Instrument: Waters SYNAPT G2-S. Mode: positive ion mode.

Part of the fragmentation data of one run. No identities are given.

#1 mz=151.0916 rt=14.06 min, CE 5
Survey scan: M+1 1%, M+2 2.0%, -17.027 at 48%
	99.080 : 1776
	109.070 : 2055
	112.044 : 2990
	113.970 : 3178
	114.093 : 2700
	124.079 : 2055
	125.099 : 2336
	126.096 : 5981
	130.075 : 3364
	148.897 : 2055
	149.078 : 2055
	151.092 : 9999

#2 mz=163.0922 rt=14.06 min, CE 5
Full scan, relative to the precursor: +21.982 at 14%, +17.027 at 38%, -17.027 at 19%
	95.945 : 6742
	120.073 : 6977
	122.089 : 5117
	122.985 : 9999
	123.047 : 7441
	123.063 : 9066
	123.074 : 4182
	163.092 : 8817

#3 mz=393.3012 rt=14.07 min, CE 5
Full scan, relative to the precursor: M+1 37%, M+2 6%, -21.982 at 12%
	133.082 : 3518
	165.987 : 2037
	222.093 : 1852
	225.159 : 3703
	226.946 : 1389
	227.205 : 1573
	255.121 : 1666
	313.193 : 4260
	367.172 : 1573
	393.300 : 9999

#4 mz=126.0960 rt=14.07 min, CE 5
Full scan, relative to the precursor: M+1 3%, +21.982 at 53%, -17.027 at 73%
	125.082 : 9999

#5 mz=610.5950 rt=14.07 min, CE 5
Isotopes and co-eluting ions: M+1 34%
	147.060 : 1650
	272.951 : 525
	277.074 : 975
	283.259 : 569
	283.266 : 561
	284.269 : 975
	311.297 : 1763
	312.034 : 1688
	355.083 : 562
	356.072 : 1426
	545.702 : 638
	564.714 : 787
	568.719 : 713
	574.516 : 675
	595.499 : 900
	610.599 : 9999

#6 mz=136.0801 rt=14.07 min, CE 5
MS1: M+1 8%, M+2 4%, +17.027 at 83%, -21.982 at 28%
	67.045 : 3896
	67.089 : 3029
	68.028 : 4111
	68.986 : 3462
	78.025 : 3679
	78.921 : 5629
	95.051 : 4978
	96.075 : 3029
	98.084 : 3896
	98.954 : 8222
	108.855 : 3029
	110.064 : 3679
	110.140 : 3029
	136.083 : 9999

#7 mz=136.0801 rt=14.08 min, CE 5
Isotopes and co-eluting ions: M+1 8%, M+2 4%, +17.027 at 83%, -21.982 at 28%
	78.026 : 9999
	89.930 : 3161
	96.049 : 2419
	98.952 : 4384
	98.956 : 9164
	136.079 : 6611

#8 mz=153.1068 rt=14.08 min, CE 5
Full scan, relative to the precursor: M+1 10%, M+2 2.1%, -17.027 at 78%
	50.896 : 2922
	55.015 : 7538
	57.897 : 4575
	59.979 : 2461
	70.057 : 7997
	72.059 : 2461
	73.904 : 3845
	74.086 : 2563
	74.917 : 3691
	84.036 : 3191
	84.083 : 2768
	85.059 : 5078
	109.067 : 2922
	112.078 : 5385
	114.058 : 3691
	114.096 : 3999
	123.050 : 3845
	125.012 : 2461
	125.041 : 3496
	125.102 : 3383
	126.095 : 5693
	144.169 : 6767
	148.073 : 2614
	153.108 : 9999

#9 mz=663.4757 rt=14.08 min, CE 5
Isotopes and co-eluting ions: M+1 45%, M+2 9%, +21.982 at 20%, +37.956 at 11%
	71.086 : 9999
	124.155 : 2683
	261.712 : 1544
	314.016 : 2439
	339.105 : 2195
	370.436 : 2357
	379.825 : 1708
	386.298 : 2683
	398.437 : 1626
	413.675 : 3008
	440.469 : 1788
	495.281 : 2846
	512.104 : 3252
	540.807 : 3415
	550.506 : 1788
	552.349 : 1626
	566.634 : 2602
	573.809 : 1626
	581.080 : 3984
	586.449 : 2519
	600.839 : 2357
	601.031 : 2195
	601.840 : 2032
	604.241 : 1463
	607.403 : 5122
	617.986 : 2114
	635.424 : 2032
	658.152 : 2602

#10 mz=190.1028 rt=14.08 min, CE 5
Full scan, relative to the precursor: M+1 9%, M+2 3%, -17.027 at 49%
	82.058 : 4663
	95.052 : 3862
	114.093 : 3906
	132.052 : 9999
	146.068 : 3750
	148.080 : 2812
	150.083 : 3281
	150.099 : 3281
	159.062 : 5000
	174.146 : 3586
	177.144 : 2968
	190.102 : 5000

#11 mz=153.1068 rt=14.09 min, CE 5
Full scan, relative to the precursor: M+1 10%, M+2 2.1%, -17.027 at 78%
	68.042 : 2459
	99.045 : 1269
	111.074 : 1666
	118.110 : 1349
	153.108 : 9999

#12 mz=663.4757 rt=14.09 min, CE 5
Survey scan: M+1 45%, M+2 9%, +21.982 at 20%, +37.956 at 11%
	264.267 : 1880
	306.083 : 1128
	343.812 : 2406
	384.146 : 1428
	409.390 : 1954
	435.264 : 1354
	459.446 : 3156
	459.755 : 1954
	477.481 : 2780
	483.843 : 1203
	512.319 : 1203
	529.998 : 1654
	530.359 : 1354
	546.320 : 1428
	552.745 : 2556
	568.055 : 1804
	585.209 : 1128
	586.660 : 2406
	607.411 : 4436
	608.415 : 1128
	612.758 : 1654
	647.635 : 1428
	647.908 : 1128
	663.478 : 9999

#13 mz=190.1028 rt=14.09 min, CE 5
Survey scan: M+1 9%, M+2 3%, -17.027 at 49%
	91.046 : 7001
	107.053 : 9750
	110.078 : 6000
	124.078 : 3750
	126.979 : 3750
	138.096 : 8500
	149.068 : 4057
	149.074 : 6454
	151.093 : 6000
	153.105 : 5000
	165.112 : 9999
	176.091 : 9447

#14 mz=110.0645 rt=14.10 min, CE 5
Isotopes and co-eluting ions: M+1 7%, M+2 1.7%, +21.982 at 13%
	53.955 : 964
	70.034 : 1385
	70.058 : 4035
	108.062 : 843
	110.063 : 9999

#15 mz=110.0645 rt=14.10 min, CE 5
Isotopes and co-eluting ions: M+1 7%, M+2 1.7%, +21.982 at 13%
	95.272 : 1074
	110.061 : 3144
	110.064 : 9999

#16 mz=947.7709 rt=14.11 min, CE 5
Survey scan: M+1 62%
	65.017 : 3064
	105.044 : 3305
	265.332 : 7416
	299.254 : 2661
	355.842 : 2661
	359.240 : 3466
	364.164 : 3547
	376.311 : 3144
	381.921 : 3305
	415.785 : 2822
	416.803 : 3225
	416.852 : 5727
	417.275 : 2903
	436.329 : 4113
	477.061 : 3064
	600.960 : 3708
	749.910 : 4194
	773.840 : 3466
	796.641 : 5727
	802.557 : 3144
	816.794 : 3547
	825.262 : 3064
	826.617 : 3952
	840.661 : 3305
	878.139 : 3466
	910.659 : 2741
	928.985 : 2741
	947.768 : 9999

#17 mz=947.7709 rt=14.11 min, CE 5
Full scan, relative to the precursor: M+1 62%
	153.188 : 3676
	286.995 : 3530
	323.058 : 3235
	325.842 : 4558
	403.343 : 4707
	433.251 : 5146
	543.351 : 3823
	567.800 : 5000
	570.433 : 6469
	595.818 : 7353
	605.704 : 7206
	641.709 : 6176
	643.592 : 3676
	651.434 : 3676
	680.128 : 4118
	740.230 : 3823
	780.046 : 3381
	795.446 : 3381
	806.351 : 5439
	819.856 : 3530
	867.170 : 3676
	872.839 : 5585
	880.623 : 3530
	894.165 : 3969
	900.864 : 7060
	908.259 : 4707
	941.249 : 4265
	947.766 : 9999

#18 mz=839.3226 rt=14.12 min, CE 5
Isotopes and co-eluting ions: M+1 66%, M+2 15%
	86.057 : 1898
	243.186 : 4050
	254.045 : 2215
	273.007 : 2025
	302.792 : 1961
	353.165 : 2912
	365.844 : 2468
	370.167 : 5253
	410.059 : 2088
	415.839 : 2025
	438.811 : 2405
	450.905 : 2849
	524.562 : 2088
	551.820 : 3291
	563.888 : 3545
	581.796 : 3100
	589.046 : 2722
	638.262 : 2785
	670.535 : 2849
	677.182 : 2785
	692.987 : 4050
	769.170 : 9999
	778.017 : 2025
	780.527 : 3672
	801.969 : 2025
	828.458 : 2025
	832.257 : 2531
	839.312 : 5380

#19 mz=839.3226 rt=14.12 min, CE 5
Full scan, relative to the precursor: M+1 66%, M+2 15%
	58.080 : 4267
	303.309 : 4267
	305.280 : 9999
	310.013 : 3066
	411.904 : 3066
	431.059 : 3999
	446.907 : 6533
	455.755 : 3867
	486.762 : 3999
	528.723 : 6401
	545.473 : 3200
	599.495 : 5200
	608.094 : 4267
	620.695 : 3867
	622.291 : 4934
	624.254 : 3601
	624.633 : 3466
	639.701 : 3601
	655.261 : 3200
	673.653 : 9467
	680.813 : 4533
	681.473 : 3066
	683.198 : 3200
	725.388 : 8666
	727.679 : 3601
	834.061 : 6000
	836.847 : 4934
	839.320 : 9760

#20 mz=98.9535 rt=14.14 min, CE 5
	52.029 : 8969
	57.088 : 5454
	60.959 : 4545
	65.018 : 9999
	74.925 : 4243
	87.931 : 5756
	95.868 : 5454

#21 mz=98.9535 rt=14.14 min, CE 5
	62.347 : 4714
	89.473 : 9999
	96.554 : 6474

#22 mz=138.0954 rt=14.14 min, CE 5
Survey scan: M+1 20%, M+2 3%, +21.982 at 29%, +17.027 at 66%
	55.046 : 2676
	60.993 : 2649
	74.017 : 3520
	96.881 : 4929
	98.954 : 9999
	100.948 : 7182
	105.012 : 7182
	110.067 : 2113
	112.078 : 2534
	118.107 : 2113
	121.068 : 2534
	135.909 : 2507
	138.095 : 5331

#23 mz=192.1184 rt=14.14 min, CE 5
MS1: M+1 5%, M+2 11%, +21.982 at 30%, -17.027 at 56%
	83.052 : 1631
	96.004 : 1739
	114.131 : 2282
	123.100 : 2827
	136.083 : 2500
	149.074 : 2600
	150.084 : 3479
	151.101 : 2391
	153.105 : 1957
	174.146 : 3044
	192.119 : 9999

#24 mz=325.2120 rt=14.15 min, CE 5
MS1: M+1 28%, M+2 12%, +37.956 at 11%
	170.071 : 3859
	175.100 : 2807
	177.107 : 3859
	270.192 : 2632
	285.043 : 4384
	286.045 : 6840
	298.769 : 3684
	325.211 : 9999

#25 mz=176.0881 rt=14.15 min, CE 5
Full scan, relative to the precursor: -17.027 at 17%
	81.063 : 6904
	82.929 : 2010
	96.954 : 1399
	97.068 : 1994
	111.087 : 1311
	119.079 : 1573
	134.062 : 1573
	135.058 : 2971
	136.083 : 1720
	137.084 : 2447
	139.107 : 3933
	148.991 : 2084
	176.087 : 9999

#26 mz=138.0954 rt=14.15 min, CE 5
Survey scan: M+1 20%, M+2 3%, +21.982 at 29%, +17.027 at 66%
	98.953 : 9999
	100.925 : 1974
	114.939 : 3156
	125.100 : 1974
	138.094 : 8027

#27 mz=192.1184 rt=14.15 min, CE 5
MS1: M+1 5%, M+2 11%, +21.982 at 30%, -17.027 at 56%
	109.072 : 7939
	113.062 : 6176
	132.124 : 9115
	147.090 : 4707
	149.087 : 5585
	164.108 : 5585
	165.108 : 4411
	178.068 : 9999
	179.080 : 8529

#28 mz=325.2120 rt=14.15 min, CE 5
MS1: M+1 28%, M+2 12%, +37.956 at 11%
	89.055 : 1438
	114.079 : 1918
	153.066 : 1557
	177.103 : 1918
	225.159 : 1096
	227.019 : 1918
	237.099 : 1096
	251.037 : 1438
	257.140 : 1369
	287.186 : 959
	299.158 : 1301
	325.208 : 9999

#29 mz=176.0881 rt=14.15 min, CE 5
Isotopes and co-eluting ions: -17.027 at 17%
	96.074 : 9999
	115.264 : 5185
	158.066 : 8295
	176.086 : 6220

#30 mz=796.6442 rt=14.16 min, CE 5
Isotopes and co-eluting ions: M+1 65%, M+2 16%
	50.018 : 1921
	77.889 : 2202
	93.903 : 3652
	110.011 : 2250
	139.044 : 2859
	171.954 : 2344
	227.196 : 7919
	261.160 : 2109
	262.897 : 2296
	284.072 : 3974
	295.956 : 1969
	309.214 : 1827
	314.988 : 5952
	394.203 : 2062
	400.700 : 2578
	405.123 : 4357
	465.740 : 1875
	512.690 : 1781
	514.102 : 3562
	549.440 : 2250
	549.514 : 1781
	564.259 : 2062
	573.489 : 1921
	612.970 : 1921
	629.899 : 1687
	644.101 : 2951
	787.354 : 1827
	796.642 : 9999

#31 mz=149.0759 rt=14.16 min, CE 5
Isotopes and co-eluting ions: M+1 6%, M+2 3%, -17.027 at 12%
	103.869 : 5248
	112.074 : 1416
	112.079 : 5507
	130.950 : 1909
	135.085 : 3923
	149.078 : 9999

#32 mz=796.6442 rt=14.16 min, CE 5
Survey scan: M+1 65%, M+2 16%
	50.069 : 2275
	74.890 : 2287
	187.996 : 1864
	227.197 : 1864
	270.292 : 1948
	286.825 : 1610
	305.002 : 1694
	312.773 : 1948
	384.308 : 2881
	439.314 : 1778
	510.153 : 6777
	531.732 : 1610
	546.131 : 1864
	556.921 : 2795
	575.338 : 5927
	583.247 : 1778
	600.630 : 1610
	613.252 : 2202
	660.404 : 2202
	668.436 : 2541
	687.868 : 5165
	705.644 : 2541
	720.778 : 2881
	741.420 : 7963
	743.523 : 3220
	747.802 : 2287
	780.757 : 2710
	796.634 : 9999

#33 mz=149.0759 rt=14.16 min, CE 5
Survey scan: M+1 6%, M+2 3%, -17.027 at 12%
	63.070 : 2071
	66.035 : 3867
	108.043 : 4419
	122.065 : 3176
	132.094 : 5937
	149.074 : 9999
	149.079 : 4365

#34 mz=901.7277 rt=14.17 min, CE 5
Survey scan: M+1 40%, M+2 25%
	120.832 : 2805
	191.909 : 9999
	206.127 : 2347
	222.930 : 2142
	261.846 : 2347
	365.451 : 2805
	388.983 : 2805
	444.683 : 2397
	456.056 : 2142
	493.568 : 2448
	511.232 : 2142
	516.001 : 3774
	570.697 : 2500
	672.349 : 3061
	778.179 : 3877
	785.316 : 4030
	796.644 : 2347
	798.049 : 2296
	811.081 : 2193
	816.401 : 2397
	824.356 : 2654
	825.262 : 2856
	827.464 : 3623
	839.666 : 2654
	865.563 : 2895
	866.999 : 2551
	870.222 : 2602
	895.427 : 2705

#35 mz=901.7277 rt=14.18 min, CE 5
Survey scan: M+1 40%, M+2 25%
	223.052 : 1734
	278.752 : 3034
	282.779 : 2107
	313.813 : 2292
	321.993 : 1672
	470.659 : 1611
	502.441 : 1734
	506.397 : 1797
	507.706 : 1363
	510.093 : 2292
	541.524 : 1859
	546.143 : 3222
	557.261 : 1734
	571.550 : 2788
	576.103 : 1982
	578.580 : 1734
	593.347 : 1424
	665.924 : 3344
	669.296 : 1363
	720.474 : 3903
	748.036 : 2044
	784.897 : 1363
	817.091 : 2044
	832.964 : 4399
	842.577 : 2849
	875.621 : 2973
	897.566 : 1611
	901.730 : 9999

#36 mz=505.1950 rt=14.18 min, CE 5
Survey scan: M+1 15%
	120.067 : 4814
	130.944 : 3579
	141.186 : 4321
	169.851 : 3579
	189.121 : 3210
	194.898 : 4814
	196.249 : 3579
	228.038 : 3457
	232.921 : 5927
	239.144 : 4814
	276.939 : 9750
	282.004 : 3703
	290.989 : 3828
	316.732 : 5063
	339.034 : 4074
	348.782 : 4196
	388.932 : 4692
	405.398 : 5800
	421.657 : 3332
	426.124 : 9999
	427.092 : 3828
	429.431 : 3210
	451.874 : 6542
	454.004 : 6791
	483.749 : 4814
	492.865 : 3579
	501.363 : 5429
	505.189 : 9086

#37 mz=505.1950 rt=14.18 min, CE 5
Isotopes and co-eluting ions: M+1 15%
	72.000 : 2942
	249.184 : 2322
	254.809 : 2780
	281.105 : 3559
	298.791 : 2167
	304.342 : 2785
	335.342 : 2785
	364.875 : 8051
	395.324 : 4643
	418.913 : 2632
	435.413 : 5419
	444.775 : 2322
	445.831 : 4489
	454.680 : 4643
	466.207 : 3252
	468.092 : 3715
	490.369 : 2942
	500.437 : 2322
	505.188 : 9042
	505.200 : 9999

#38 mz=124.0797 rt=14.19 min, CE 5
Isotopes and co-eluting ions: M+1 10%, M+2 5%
	52.921 : 1525
	53.046 : 1097
	54.028 : 975
	58.975 : 1647
	71.975 : 1341
	74.895 : 1158
	82.938 : 1708
	85.065 : 915
	96.997 : 2927
	97.070 : 1451
	122.015 : 2378
	124.080 : 9999

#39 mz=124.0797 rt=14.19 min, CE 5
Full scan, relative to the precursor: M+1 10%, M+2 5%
	75.059 : 1983
	84.048 : 1983
	84.940 : 1349
	84.960 : 1507
	94.056 : 2142
	98.065 : 2298
	103.092 : 1111
	113.121 : 1269
	124.081 : 9999

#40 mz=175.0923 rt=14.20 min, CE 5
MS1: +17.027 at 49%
	55.984 : 4018
	61.915 : 1443
	71.017 : 2500
	74.995 : 1443
	75.931 : 2693
	85.970 : 1827
	86.048 : 1731
	90.965 : 2771
	92.020 : 1634
	93.129 : 2019
	97.055 : 1443
	104.883 : 1731
	105.037 : 3557
	114.022 : 1634
	121.055 : 1827
	127.066 : 1720
	128.042 : 2500
	135.062 : 9999
	136.928 : 3174
	142.984 : 2212
	145.898 : 1538
	149.074 : 2019
	151.184 : 2212
	152.129 : 1922
	159.075 : 1827
	160.082 : 1731
	163.945 : 2019
	166.021 : 2115

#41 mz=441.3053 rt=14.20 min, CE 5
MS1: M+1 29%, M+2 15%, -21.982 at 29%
	162.944 : 3249
	200.806 : 4499
	215.137 : 1875
	221.749 : 1999
	317.936 : 2125
	340.181 : 1999
	345.770 : 4751
	385.659 : 1875
	400.162 : 2749
	423.657 : 3999
	441.305 : 9999

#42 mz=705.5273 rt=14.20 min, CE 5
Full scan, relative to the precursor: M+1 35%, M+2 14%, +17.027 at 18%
	133.991 : 4860
	227.195 : 2915
	299.214 : 3332
	310.972 : 5000
	328.691 : 3194
	332.408 : 3611
	369.162 : 3055
	371.288 : 4441
	381.113 : 3194
	387.854 : 3332
	435.092 : 4305
	452.366 : 3611
	462.995 : 5136
	476.321 : 7361
	507.150 : 7222
	516.355 : 2915
	561.411 : 2777
	580.835 : 3055
	594.643 : 5694
	604.015 : 4026
	619.672 : 3055
	621.610 : 2638
	637.598 : 3332
	642.928 : 3194
	679.753 : 9999
	687.498 : 4026
	691.085 : 2500
	705.530 : 8610

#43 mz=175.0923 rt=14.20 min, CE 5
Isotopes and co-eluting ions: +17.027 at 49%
	133.058 : 3928
	134.058 : 3214
	134.063 : 5144
	137.074 : 3214
	148.077 : 3393
	160.081 : 9999
	161.087 : 6071
	164.068 : 4107

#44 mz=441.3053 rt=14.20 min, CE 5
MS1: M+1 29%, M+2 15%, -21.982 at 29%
	131.043 : 1677
	182.832 : 1806
	203.139 : 968
	233.072 : 1420
	272.146 : 968
	277.218 : 2839
	328.271 : 2064
	357.173 : 968
	357.919 : 1225
	400.184 : 1806
	425.319 : 1097
	441.305 : 9999

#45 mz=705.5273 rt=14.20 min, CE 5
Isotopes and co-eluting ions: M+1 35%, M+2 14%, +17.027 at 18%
	194.851 : 1976
	294.276 : 1437
	496.710 : 1078
	568.663 : 1257
	669.008 : 1556
	684.312 : 1616
	705.526 : 9999

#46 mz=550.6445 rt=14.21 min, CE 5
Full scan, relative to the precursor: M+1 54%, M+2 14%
	57.005 : 1297
	57.041 : 1864
	62.927 : 3608
	134.839 : 1216
	148.194 : 1864
	150.942 : 1459
	239.930 : 1256
	289.999 : 2391
	300.063 : 2148
	346.370 : 1459
	374.727 : 1338
	379.064 : 1378
	397.134 : 1743
	413.161 : 2715
	423.999 : 1500
	445.180 : 1297
	449.320 : 1500
	449.348 : 1540
	458.174 : 1297
	498.096 : 2512
	499.813 : 1297
	499.916 : 1297
	501.701 : 1540
	518.987 : 1338
	520.566 : 1297
	533.655 : 1418
	535.768 : 1621
	550.642 : 9999

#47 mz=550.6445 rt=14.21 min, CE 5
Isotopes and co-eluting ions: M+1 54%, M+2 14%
	215.924 : 2367
	219.255 : 1065
	254.995 : 1006
	265.017 : 1656
	320.237 : 1006
	329.771 : 1835
	333.360 : 1835
	340.408 : 1243
	366.151 : 2367
	386.663 : 887
	397.997 : 887
	407.334 : 887
	414.151 : 1183
	416.850 : 1479
	442.252 : 7753
	443.774 : 1835
	456.415 : 887
	459.152 : 1420
	464.556 : 2663
	471.496 : 1243
	484.948 : 3017
	514.173 : 887
	518.166 : 2367
	527.844 : 1243
	533.784 : 1183
	550.642 : 9999

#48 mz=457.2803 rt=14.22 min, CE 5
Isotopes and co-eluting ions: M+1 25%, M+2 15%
	91.109 : 3999
	148.954 : 5141
	162.097 : 7426
	179.846 : 3713
	198.911 : 4428
	236.045 : 6430
	247.182 : 3427
	257.232 : 7284
	263.190 : 6142
	268.952 : 4570
	272.184 : 9999
	275.853 : 5000
	289.124 : 4143
	290.081 : 4855
	306.798 : 3999
	328.114 : 3427
	329.105 : 3999
	337.146 : 4284
	356.724 : 3857
	369.331 : 4714
	370.988 : 3571
	374.790 : 5141
	378.746 : 3713
	392.714 : 5141
	398.170 : 5288
	406.073 : 3999
	428.851 : 3857
	433.431 : 5571

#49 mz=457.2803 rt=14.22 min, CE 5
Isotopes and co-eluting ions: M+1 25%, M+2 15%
	64.953 : 3896
	219.987 : 4407
	276.945 : 3389
	377.125 : 9999
	411.185 : 2711
	414.783 : 3727
	418.316 : 5084
	420.506 : 2542
	425.273 : 3219
	430.524 : 5592
	436.340 : 3050
	439.123 : 7623
	444.988 : 5084
	457.275 : 6100

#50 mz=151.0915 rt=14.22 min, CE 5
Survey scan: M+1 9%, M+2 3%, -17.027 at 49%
	51.983 : 3088
	53.928 : 2895
	55.994 : 4743
	59.964 : 7914
	67.914 : 5019
	69.950 : 3088
	69.982 : 6122
	70.072 : 3281
	70.102 : 5019
	84.965 : 5595
	100.122 : 3859
	100.953 : 2895
	104.135 : 4245
	109.072 : 6176
	111.072 : 9071
	112.079 : 3474
	114.096 : 5395
	126.097 : 5976
	130.846 : 4377
	135.088 : 4824
	135.823 : 5790
	136.103 : 5595
	140.903 : 2895
	144.930 : 3667
	147.018 : 5209
	151.091 : 9999

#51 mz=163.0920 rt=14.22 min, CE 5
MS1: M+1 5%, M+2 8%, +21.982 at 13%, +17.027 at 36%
	80.943 : 6552
	81.050 : 2413
	81.105 : 8276
	97.070 : 4104
	108.045 : 2585
	120.093 : 4655
	123.083 : 8105
	125.054 : 2585
	136.061 : 9828
	136.082 : 9999
	163.093 : 2585
